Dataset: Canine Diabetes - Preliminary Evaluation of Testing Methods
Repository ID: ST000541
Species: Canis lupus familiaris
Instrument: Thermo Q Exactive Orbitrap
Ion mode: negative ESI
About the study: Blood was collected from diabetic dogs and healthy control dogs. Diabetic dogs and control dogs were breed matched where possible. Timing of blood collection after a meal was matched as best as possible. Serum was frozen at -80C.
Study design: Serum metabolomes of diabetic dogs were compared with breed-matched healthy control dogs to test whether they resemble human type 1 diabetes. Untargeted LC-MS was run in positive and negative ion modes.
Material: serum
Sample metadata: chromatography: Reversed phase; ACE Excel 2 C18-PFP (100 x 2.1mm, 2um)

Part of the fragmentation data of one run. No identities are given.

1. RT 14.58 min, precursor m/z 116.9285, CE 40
[116.929,1.000]
[99.926,0.330]

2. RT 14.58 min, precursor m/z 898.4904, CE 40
[116.929,1.000]
[99.926,0.063]

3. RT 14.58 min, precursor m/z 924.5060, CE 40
[116.929,1.000]
[92.087,0.108]
[99.926,0.095]
[126.974,0.029]
[254.965,0.028]
[114.934,0.027]
[177.998,0.026]
[278.857,0.026]
[166.957,0.024]
[159.035,0.024]

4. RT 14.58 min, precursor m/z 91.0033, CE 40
[65.014,1.000]
[83.020,0.517]
[50.725,0.512]
[69.778,0.486]

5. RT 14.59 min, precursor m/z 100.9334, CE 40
[100.933,1.000]
[83.930,0.018]

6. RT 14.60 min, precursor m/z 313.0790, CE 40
[91.022,1.000]
[93.001,0.516]
[74.990,0.223]
[56.019,0.109]
[269.115,0.103]

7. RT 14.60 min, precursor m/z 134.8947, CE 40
[134.895,1.000]
[99.926,0.080]

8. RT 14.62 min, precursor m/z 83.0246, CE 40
[83.025,1.000]
[66.958,0.015]
[68.001,0.015]
[66.082,0.009]

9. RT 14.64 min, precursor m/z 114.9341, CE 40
[114.934,1.000]
[97.931,0.341]
[68.995,0.020]

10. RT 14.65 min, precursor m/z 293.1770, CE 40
[96.960,1.000]
[136.090,0.425]
[293.179,0.377]
[193.159,0.291]
[221.155,0.188]
[94.057,0.175]
[67.085,0.174]

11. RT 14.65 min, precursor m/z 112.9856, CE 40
[68.995,1.000]
[112.986,0.030]

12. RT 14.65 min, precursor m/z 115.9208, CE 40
[99.926,1.000]
[97.931,0.084]
[89.014,0.025]

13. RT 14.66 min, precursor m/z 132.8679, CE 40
[132.868,1.000]
[106.042,0.006]
[65.014,0.005]
[115.921,0.005]

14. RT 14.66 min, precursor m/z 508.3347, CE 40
[283.265,1.000]
[78.958,0.342]
[92.087,0.116]
[224.069,0.042]
[211.855,0.031]
[168.043,0.031]
[112.846,0.028]
[82.916,0.028]
[83.922,0.027]
[103.002,0.027]

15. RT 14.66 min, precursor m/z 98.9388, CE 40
[98.939,1.000]
[78.959,0.028]
[95.017,0.026]

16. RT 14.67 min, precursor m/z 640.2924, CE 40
[116.929,1.000]
[99.926,0.060]

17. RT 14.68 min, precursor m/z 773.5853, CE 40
[78.959,1.000]
[168.043,0.283]
[713.561,0.196]
[517.160,0.033]
[185.046,0.027]
[197.179,0.027]
[278.345,0.025]
[138.136,0.024]

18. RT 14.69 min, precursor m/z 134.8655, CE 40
[134.866,1.000]
[99.926,0.181]

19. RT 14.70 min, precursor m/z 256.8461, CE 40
[116.929,1.000]
[99.926,0.098]
[92.086,0.027]

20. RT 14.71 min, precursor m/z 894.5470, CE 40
[112.986,1.000]
[808.297,0.089]
[555.719,0.083]
[212.783,0.078]
[67.003,0.071]

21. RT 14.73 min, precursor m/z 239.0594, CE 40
[223.029,1.000]
[74.990,0.153]
[91.022,0.118]
[149.010,0.107]
[93.001,0.092]
[207.000,0.038]
[108.933,0.023]
[234.184,0.022]

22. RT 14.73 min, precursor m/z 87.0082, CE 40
[87.009,1.000]
[83.900,0.161]
[69.281,0.161]
[52.500,0.146]
[55.596,0.145]

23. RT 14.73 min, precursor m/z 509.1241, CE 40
[99.926,1.000]
[283.265,0.843]
[509.124,0.365]
[177.903,0.254]
[428.160,0.238]
[244.114,0.224]
[78.959,0.201]
[278.006,0.195]
[55.959,0.192]
[140.916,0.190]
[64.978,0.185]

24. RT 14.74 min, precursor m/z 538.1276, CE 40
[99.926,1.000]
[474.134,0.309]
[337.295,0.207]
[366.796,0.201]
[444.166,0.194]
[492.268,0.181]
[136.066,0.167]
[161.996,0.166]
[104.945,0.165]
[102.928,0.141]

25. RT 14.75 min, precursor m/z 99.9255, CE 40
[99.926,1.000]
[97.931,0.062]
[77.911,0.008]

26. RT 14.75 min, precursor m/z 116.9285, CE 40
[116.929,1.000]
[99.926,0.336]
[100.926,0.009]
[92.081,0.009]

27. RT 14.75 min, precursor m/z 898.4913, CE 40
[116.929,1.000]
[99.926,0.073]

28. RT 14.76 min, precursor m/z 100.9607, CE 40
[100.961,1.000]
[83.930,0.059]

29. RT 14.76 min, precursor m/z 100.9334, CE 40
[100.933,1.000]
[83.930,0.014]

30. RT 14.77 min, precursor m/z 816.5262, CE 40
[92.087,1.000]
[303.233,0.976]
[255.234,0.972]
[279.233,0.774]
[78.959,0.462]
[386.891,0.220]
